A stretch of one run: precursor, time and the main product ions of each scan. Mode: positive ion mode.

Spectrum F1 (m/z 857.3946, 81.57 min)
195.1182(33) / 219.1789(41) / 236.8950(28) / 240.1256(17) / 390.2769(16) / 492.3207(24) / 504.4045(15) / 521.5457(14) / 558.6862(21) / 563.6619(14) / 570.5547(10) / 587.4678(12) / 616.6328(11) / 617.5350(12) / 663.7427(14) / 683.7808(11) / 697.7177(23) / 710.1412(12) / 729.0457(11) / 749.0507(11) / 760.7430(13) / 769.9214(28) / 780.5605(13) / 799.8060(11) / 810.9740(13) / 814.9805(14) / 838.9470(75) / 839.8563(100)

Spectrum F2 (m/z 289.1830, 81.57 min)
98.9851(8) / 106.0878(9) / 116.9105(16) / 121.0296(8) / 125.0014(8) / 130.9252(5) / 144.9413(15) / 162.9758(6) / 172.9734(100) / 173.9744(9) / 174.9162(94) / 174.9734(8) / 178.0740(4) / 190.9837(6) / 223.2241(5) / 224.9665(7) / 229.0376(11) / 271.2054(5)

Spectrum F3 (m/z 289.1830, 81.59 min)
109.1393(6) / 159.1178(7) / 177.1770(10) / 183.1800(13) / 189.1058(5) / 190.0973(6) / 195.1551(17) / 201.8473(9) / 205.2165(18) / 219.2523(17) / 225.0121(10) / 229.1427(100) / 230.1540(42) / 231.2445(55) / 233.2603(13) / 245.2513(12) / 247.2708(21) / 253.2480(17) / 261.2714(14) / 271.3216(92)

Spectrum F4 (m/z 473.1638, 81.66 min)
116.9691(49) / 118.8402(5) / 134.9792(9) / 153.8084(5) / 163.1272(5) / 195.0381(100) / 197.9473(6) / 237.0857(15) / 277.1333(6)

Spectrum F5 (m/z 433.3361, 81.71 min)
98.9853(100) / 147.1188(14) / 149.0249(66) / 168.0607(4) / 208.9557(11) / 210.9523(18) / 245.0002(21) / 321.0327(5) / 377.0945(15)

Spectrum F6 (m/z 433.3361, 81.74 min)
127.1526(60) / 141.1025(59) / 149.0166(22) / 208.9921(6) / 211.0298(7) / 275.2191(87) / 279.1024(7) / 289.1052(100) / 293.1946(25) / 307.2698(26) / 319.0632(16) / 320.9456(71) / 322.9264(40) / 377.1264(35) / 378.8925(5) / 415.4205(25) / 416.2779(15)

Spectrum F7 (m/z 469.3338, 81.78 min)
199.1170(5) / 221.9906(5) / 245.2055(9) / 263.3195(6) / 297.1240(6) / 329.1392(89) / 349.4275(6) / 371.1644(6) / 405.4319(6) / 409.1513(23) / 410.2914(10) / 413.0834(99) / 414.2163(9) / 451.4869(37) / 452.3124(100)

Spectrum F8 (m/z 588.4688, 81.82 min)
142.1754(60) / 218.2332(7) / 288.2133(7) / 292.1640(18) / 329.1693(12) / 339.1038(12) / 340.1630(10) / 370.2327(8) / 383.4362(9) / 388.0164(8) / 410.3184(11) / 417.0742(12) / 435.2107(8) / 445.4658(11) / 451.1142(14) / 457.3419(8) / 500.3132(11) / 514.9968(29) / 516.7166(14) / 528.3339(26) / 529.1660(9) / 535.2959(12) / 545.4949(18) / 553.4550(37) / 560.7885(13) / 570.4794(86) / 571.4296(100) / 579.1086(20)

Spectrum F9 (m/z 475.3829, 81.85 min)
85.0620(17) / 99.1206(10) / 113.1150(8) / 141.1355(24) / 148.9762(8) / 155.1094(26) / 195.0888(10) / 237.1344(9) / 239.1470(7) / 240.1511(4) / 255.1929(6) / 289.2795(33) / 294.2493(5) / 303.3487(12) / 307.1422(13) / 317.1296(24) / 321.2063(14) / 335.2599(20) / 381.3331(5) / 387.4474(4) / 398.3976(4) / 415.3078(8) / 417.3343(20) / 419.3042(25) / 439.4024(9) / 457.4403(100) / 458.4200(49) / 463.2315(5)

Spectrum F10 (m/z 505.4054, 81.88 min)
227.2624(6) / 447.3063(4) / 449.3626(6) / 469.4944(8) / 478.1572(13) / 487.5334(34) / 488.4070(100) / 489.1911(11)

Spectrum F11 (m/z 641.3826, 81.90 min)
194.9623(100) / 283.3302(26) / 285.1757(6) / 286.3214(5) / 307.3202(5) / 311.2356(21) / 321.2466(5) / 327.6730(7) / 340.1621(9) / 405.4243(9) / 446.3821(5) / 467.0893(6) / 472.2689(7) / 483.1534(10) / 491.8411(9) / 509.3392(7) / 569.4533(9) / 581.4568(10) / 583.4002(13) / 584.5050(7) / 585.4537(15) / 599.6498(11) / 605.4492(19) / 606.4744(8) / 611.2812(7) / 612.7852(7) / 623.5787(67) / 624.5446(61)

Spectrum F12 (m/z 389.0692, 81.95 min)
136.9605(10) / 235.2050(4) / 255.1748(5) / 256.0170(5) / 263.1268(4) / 283.1067(5) / 303.1701(4) / 328.2011(4) / 331.2888(10) / 332.2739(10) / 333.1826(13) / 343.2879(9) / 345.2633(13) / 347.2221(8) / 353.2869(10) / 370.4373(18) / 371.1631(100) / 372.2267(20)

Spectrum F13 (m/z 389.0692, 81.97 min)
137.0733(5) / 149.0452(4) / 181.2334(5) / 183.0594(5) / 200.1178(4) / 205.1657(10) / 233.2630(5) / 279.2159(10) / 324.0789(6) / 329.0823(7) / 330.2228(7) / 332.3178(5) / 333.3362(6) / 347.2581(6) / 370.3374(10) / 371.2355(100) / 372.3039(43) / 373.0235(5)

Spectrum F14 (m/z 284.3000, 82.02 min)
248.2497(33) / 249.2519(46) / 266.2628(59) / 267.2428(100)

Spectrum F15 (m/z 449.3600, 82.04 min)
99.0952(25) / 141.0899(75) / 142.1294(58) / 143.1144(18) / 149.0108(7) / 150.0786(7) / 289.0700(39) / 290.1343(89) / 291.1587(100) / 307.2282(12) / 308.2070(25) / 309.1775(37) / 345.2171(6) / 388.1773(4) / 389.1338(11) / 390.1774(5) / 393.1477(9) / 399.4855(5) / 413.3176(6) / 430.4131(6) / 431.4184(36) / 432.3841(12)

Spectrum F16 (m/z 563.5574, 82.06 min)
149.1929(6) / 237.0978(20) / 247.2756(4) / 255.2933(4) / 265.2299(9) / 282.2899(100) / 283.0325(8) / 293.1295(36) / 327.3381(21) / 425.3586(4) / 481.6888(5) / 503.5593(10) / 507.5410(16) / 509.7041(8) / 521.7175(6) / 533.3103(5) / 535.5449(4) / 545.6036(30) / 546.9116(42)

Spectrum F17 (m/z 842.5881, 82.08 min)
184.0546(24) / 270.1257(9) / 376.1573(10) / 450.6718(12) / 477.7234(16) / 549.5693(11) / 554.5475(10) / 613.8677(16) / 619.5100(15) / 641.3587(14) / 643.7651(11) / 660.3689(13) / 684.6449(17) / 696.4333(9) / 701.6173(12) / 714.8005(10) / 716.8477(13) / 729.9297(14) / 741.6934(15) / 765.4767(12) / 779.9288(10) / 782.1727(19) / 783.3772(28) / 787.2729(12) / 800.7646(13) / 823.9998(45) / 824.8273(100) / 825.5570(55)

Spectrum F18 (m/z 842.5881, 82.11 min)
184.2339(24) / 401.4309(13) / 426.0472(15) / 523.3459(10) / 539.4587(16) / 543.2415(17) / 585.6200(13) / 590.6016(15) / 600.6088(13) / 613.5522(11) / 636.7772(34) / 668.9967(11) / 687.8988(15) / 701.9879(11) / 765.5552(35) / 768.8656(12) / 783.1875(13) / 784.6780(28) / 786.2825(13) / 790.4349(19) / 794.7837(10) / 795.5835(36) / 800.1537(10) / 813.7828(27) / 814.9258(14) / 823.9951(48) / 824.9174(100) / 825.8405(33)

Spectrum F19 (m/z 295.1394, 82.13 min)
125.0903(7) / 161.1139(4) / 207.1485(7) / 221.1766(10) / 235.1089(9) / 237.0883(26) / 239.2132(9) / 249.1656(9) / 259.2425(10) / 263.2402(7) / 268.0936(6) / 277.2238(100) / 278.2595(27)

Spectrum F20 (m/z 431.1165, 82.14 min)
98.9852(100) / 208.9550(25) / 210.9523(9) / 316.9285(17) / 361.0292(7)

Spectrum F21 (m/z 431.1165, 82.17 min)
208.9947(14) / 210.9952(7) / 237.0662(88) / 289.2897(5) / 299.2545(5) / 311.3097(7) / 318.9839(65) / 320.9545(100) / 321.9813(4) / 341.1452(6) / 343.0113(36) / 370.2756(5) / 371.1705(8) / 375.2164(51) / 413.0640(49) / 414.0695(11)

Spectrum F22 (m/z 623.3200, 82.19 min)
117.0111(7) / 147.1180(3) / 148.1213(2) / 165.0333(1) / 215.0844(1) / 215.1427(1) / 216.1476(1) / 245.0018(3) / 271.2088(2) / 272.2127(3) / 279.1170(2) / 295.1127(3) / 314.9289(2) / 353.1900(2) / 361.1017(4) / 377.0902(2) / 378.0974(3) / 387.1540(2) / 417.1639(5) / 429.0675(7) / 433.1584(9) / 434.1615(21) / 435.1632(11) / 455.1143(1) / 510.1952(2) / 511.1975(2) / 567.2579(2) / 623.3229(100)

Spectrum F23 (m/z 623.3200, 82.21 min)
271.3198(4) / 272.1917(9) / 273.2966(5) / 280.1550(4) / 335.2149(6) / 336.2610(9) / 337.1838(8) / 361.1106(12) / 417.1378(78) / 429.2344(7) / 433.2414(8) / 434.3043(15) / 435.2838(8) / 509.1995(4) / 510.3136(14) / 511.2792(35) / 566.3291(27) / 567.3049(100) / 605.3949(5)

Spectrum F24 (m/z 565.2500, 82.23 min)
241.2278(5) / 271.2416(10) / 279.1841(7) / 281.2700(48) / 282.2696(16) / 299.3397(19) / 309.3276(55) / 310.2677(9) / 327.3335(14) / 335.1718(13) / 371.0679(9) / 453.1471(8) / 509.2064(100) / 547.6360(26) / 548.5977(4)

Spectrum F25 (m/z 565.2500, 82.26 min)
271.2399(7) / 279.1468(7) / 281.3119(53) / 282.2877(13) / 299.2947(12) / 309.3405(56) / 310.3807(8) / 335.2519(18) / 371.1224(11) / 509.2198(100) / 547.6338(21)

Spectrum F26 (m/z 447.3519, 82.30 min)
99.0944(17) / 141.0650(88) / 149.0483(6) / 289.0937(100) / 307.2336(39)

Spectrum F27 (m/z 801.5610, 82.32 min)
203.0877(7) / 219.1561(100) / 728.2900(12) / 783.2472(4) / 784.3842(29)

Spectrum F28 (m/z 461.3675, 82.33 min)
85.1010(36) / 99.1294(36) / 141.1231(70) / 149.0529(11) / 155.1507(53) / 289.1409(100) / 303.1312(66) / 307.1481(56) / 307.8629(5) / 321.1943(38) / 405.2910(5) / 425.2067(6) / 443.2997(16) / 444.4199(6)

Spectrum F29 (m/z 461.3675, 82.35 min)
83.1151(5) / 99.0745(40) / 113.0900(4) / 141.0334(62) / 148.9425(11) / 155.1232(50) / 287.8648(5) / 289.1677(100) / 302.1819(6) / 303.1119(68) / 307.2018(38) / 321.1640(24) / 443.4271(20)

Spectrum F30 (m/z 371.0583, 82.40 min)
195.0375(20) / 259.1603(4) / 269.0433(4) / 294.9703(12) / 311.0254(10) / 329.0049(100) / 353.0819(18) / 355.0895(19)

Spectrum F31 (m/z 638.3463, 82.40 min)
393.0903(9) / 394.0934(8) / 525.1849(8) / 526.1890(25) / 581.2480(14) / 582.2520(100)

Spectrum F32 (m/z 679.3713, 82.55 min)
184.1565(7) / 225.1667(10) / 243.1790(5) / 273.1505(8) / 368.4151(10) / 369.2394(6) / 395.1507(7) / 405.4277(5) / 409.3098(7) / 423.2865(7) / 469.4966(7) / 493.4211(9) / 510.2604(7) / 511.0849(5) / 536.4517(5) / 539.4657(6) / 549.4249(8) / 567.3458(6) / 581.2440(8) / 591.4924(7) / 619.4573(15) / 621.5006(12) / 623.4249(9) / 633.5974(15) / 643.4142(15) / 658.0991(5) / 661.5425(84) / 662.5115(100)

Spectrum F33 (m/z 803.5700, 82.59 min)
203.1161(11) / 204.1812(4) / 219.1015(95) / 220.1778(100) / 221.2056(36) / 503.9514(6) / 561.2286(9) / 597.2650(8) / 673.3042(11) / 709.3341(27) / 716.0225(9) / 729.7168(11) / 730.5891(7) / 743.3763(5) / 756.5493(6) / 758.8958(4) / 767.7494(7) / 768.6925(6) / 784.5641(13) / 785.3046(29) / 786.0092(21) / 786.6871(49)

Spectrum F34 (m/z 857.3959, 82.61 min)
195.0439(47) / 219.1708(16) / 311.1255(23) / 312.3378(22) / 441.4583(15) / 477.4863(15) / 515.7026(12) / 579.4472(11) / 600.6887(19) / 663.8806(22) / 686.5514(23) / 690.9132(12) / 707.7510(12) / 742.6741(18) / 752.7844(20) / 773.2501(14) / 783.8754(12) / 784.6957(17) / 795.8434(18) / 799.0354(17) / 799.7075(25) / 801.1012(15) / 822.0753(17) / 824.0063(17) / 839.3872(100) / 840.2054(37) / 840.8745(20) / 847.2965(14)

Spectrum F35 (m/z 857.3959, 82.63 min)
195.0357(44) / 203.0383(12) / 236.8752(18) / 385.2318(12) / 439.1508(16) / 441.5048(12) / 443.4089(23) / 484.3533(16) / 530.4741(16) / 537.5466(28) / 571.3618(12) / 591.4865(22) / 600.6281(14) / 601.5656(16) / 652.4146(14) / 663.7922(27) / 677.4683(18) / 764.3832(15) / 783.7228(14) / 787.6770(16) / 795.8540(13) / 797.8132(11) / 798.8088(26) / 801.1932(27) / 830.7513(17) / 838.7405(52) / 839.3971(100) / 840.2521(25)

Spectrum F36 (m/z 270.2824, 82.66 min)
107.1416(8) / 131.0677(9) / 135.1324(5) / 152.9430(7) / 155.0088(8) / 158.1269(100) / 159.1651(13) / 182.2087(6) / 193.2282(8) / 195.1707(13) / 196.1541(21) / 209.9961(4) / 212.1563(7) / 214.2146(11) / 224.2250(5) / 225.1097(7) / 228.2874(9) / 234.1455(8) / 235.2789(17) / 242.2540(7) / 252.1876(91) / 253.2399(25)

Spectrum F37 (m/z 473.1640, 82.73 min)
116.9691(58) / 187.1449(6) / 195.0380(100) / 221.9780(6) / 237.0849(18) / 244.8109(5) / 282.7593(5) / 294.0583(6) / 342.2884(6) / 379.9694(6) / 411.8553(6)

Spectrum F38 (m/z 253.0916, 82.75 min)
108.9278(92) / 116.9693(89) / 125.9625(6) / 126.9386(14) / 132.9644(70) / 150.9574(39) / 150.9748(8) / 157.0340(5) / 168.9402(5) / 168.9489(5) / 168.9858(100) / 193.0049(28) / 193.0961(7) / 211.0329(56) / 235.1100(93) / 235.1522(9) / 236.2012(6)

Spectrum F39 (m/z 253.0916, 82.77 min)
109.1327(5) / 123.0992(12) / 151.0798(14) / 169.1353(5) / 175.0544(4) / 180.1208(4) / 192.9503(100) / 193.9639(5) / 195.0719(28) / 197.1295(9) / 211.0232(88) / 217.2176(10) / 225.2073(6) / 235.1749(47) / 236.1084(10)

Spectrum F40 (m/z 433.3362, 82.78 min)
98.9853(100) / 147.1183(9) / 149.0250(65) / 208.9550(9) / 210.9522(17) / 244.9999(24) / 321.0323(7) / 377.0957(19)

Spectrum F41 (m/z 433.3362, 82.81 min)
99.1360(30) / 127.0483(67) / 141.1179(68) / 148.9947(30) / 167.1100(4) / 208.8634(4) / 275.0717(95) / 279.1855(6) / 289.1478(100) / 293.1555(35) / 307.2766(30) / 318.9740(6) / 320.9845(48) / 322.0371(5) / 322.9100(30) / 335.2690(6) / 345.2547(4) / 377.0015(33) / 387.3632(6) / 391.3767(4) / 397.2451(5) / 415.3613(19) / 416.2878(13)

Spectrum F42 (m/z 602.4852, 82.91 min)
142.0877(8) / 146.1363(5) / 156.1954(8) / 195.0571(6) / 301.8467(5) / 313.1824(6) / 346.1915(5) / 356.2623(8) / 371.2824(5) / 377.4055(6) / 416.9724(6) / 473.1696(5) / 476.4615(8) / 478.4424(5) / 489.4956(5) / 493.0952(6) / 515.8329(5) / 527.2349(9) / 542.5485(21) / 544.3577(11) / 566.4142(5) / 567.3198(6) / 568.8230(5) / 573.4329(7) / 583.5475(6) / 584.5438(100) / 585.4816(15) / 586.7498(7)

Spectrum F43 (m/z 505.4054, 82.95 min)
339.3371(5) / 379.3062(4) / 445.3208(8) / 478.4076(4) / 487.5243(42) / 488.3100(100) / 497.1020(5)

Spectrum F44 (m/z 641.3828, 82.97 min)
194.9200(100) / 267.1982(12) / 284.2371(9) / 311.2405(10) / 313.3662(6) / 317.2846(5) / 344.2655(9) / 368.0073(4) / 425.2202(7) / 435.3468(10) / 447.2142(6) / 491.5538(6) / 497.2256(5) / 507.0420(6) / 528.8699(5) / 529.5505(4) / 541.3796(5) / 557.9614(4) / 567.2992(9) / 581.2321(8) / 584.4598(5) / 585.2656(5) / 605.3079(6) / 614.4457(7) / 622.6968(10) / 623.5169(38) / 624.4142(58) / 632.3471(5)

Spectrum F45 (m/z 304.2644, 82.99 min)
117.0831(9) / 119.0047(13) / 164.0951(19) / 166.2050(7) / 167.1150(8) / 192.0768(13) / 213.1562(4) / 218.0770(7) / 219.2478(6) / 219.8746(5) / 223.2631(7) / 226.0544(12) / 234.0715(15) / 244.2171(19) / 249.2038(7) / 268.1291(8) / 269.0260(25) / 272.1628(5) / 276.2914(6) / 286.2702(100) / 287.1411(71) / 304.2621(58)

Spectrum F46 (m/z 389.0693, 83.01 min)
195.1221(13) / 197.1464(8) / 233.0997(4) / 255.2142(7) / 258.2943(5) / 265.2524(5) / 296.3589(6) / 326.2794(9) / 328.3897(11) / 331.3726(7) / 333.0967(7) / 343.2784(14) / 354.1334(7) / 360.3575(4) / 370.1731(7) / 371.1614(100) / 372.2440(62)

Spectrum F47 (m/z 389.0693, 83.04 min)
123.1286(7) / 137.1277(6) / 147.0128(5) / 229.2437(5) / 259.2520(6) / 261.2747(5) / 275.2853(5) / 277.2620(6) / 304.3271(7) / 328.2913(4) / 329.3282(5) / 331.3506(6) / 332.2613(10) / 333.2386(8) / 339.7021(4) / 342.2597(6) / 346.2679(5) / 354.1405(8) / 371.1783(100) / 372.3145(34)

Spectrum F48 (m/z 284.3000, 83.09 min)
248.2883(26) / 249.2801(45) / 266.3088(51) / 267.2677(100)

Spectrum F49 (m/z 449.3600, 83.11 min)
86.1058(24) / 141.1040(82) / 142.1128(59) / 149.1254(15) / 150.0764(6) / 247.2501(5) / 289.1140(46) / 290.1731(83) / 291.1782(100) / 307.2396(19) / 308.2208(30) / 309.1761(36) / 322.2804(5) / 379.3288(4) / 387.2906(4) / 389.3100(7) / 393.1882(21) / 413.4410(8) / 431.3520(29) / 432.4008(14) / 433.3371(7)

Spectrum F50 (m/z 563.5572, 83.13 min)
237.1430(24) / 247.2483(7) / 251.1646(6) / 255.1787(4) / 281.2974(7) / 282.2514(100) / 293.2001(38) / 307.3132(5) / 313.2330(8) / 327.2749(7) / 461.5437(4) / 504.2886(5) / 505.2974(6) / 506.8922(5) / 507.5601(18) / 527.5922(5) / 535.2247(4) / 545.5133(22) / 546.7700(34)

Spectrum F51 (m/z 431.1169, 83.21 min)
98.9853(100) / 208.9554(24) / 210.9529(12) / 316.9292(13) / 361.0301(5) / 413.0828(5)

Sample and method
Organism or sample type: Mus musculus
Instrument: LTQ Orbitrap Velos
Preparation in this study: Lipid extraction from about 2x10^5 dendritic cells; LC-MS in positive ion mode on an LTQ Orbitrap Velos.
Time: 4 h
Material: dendritic cells
Treatment: mock inoculum
Method: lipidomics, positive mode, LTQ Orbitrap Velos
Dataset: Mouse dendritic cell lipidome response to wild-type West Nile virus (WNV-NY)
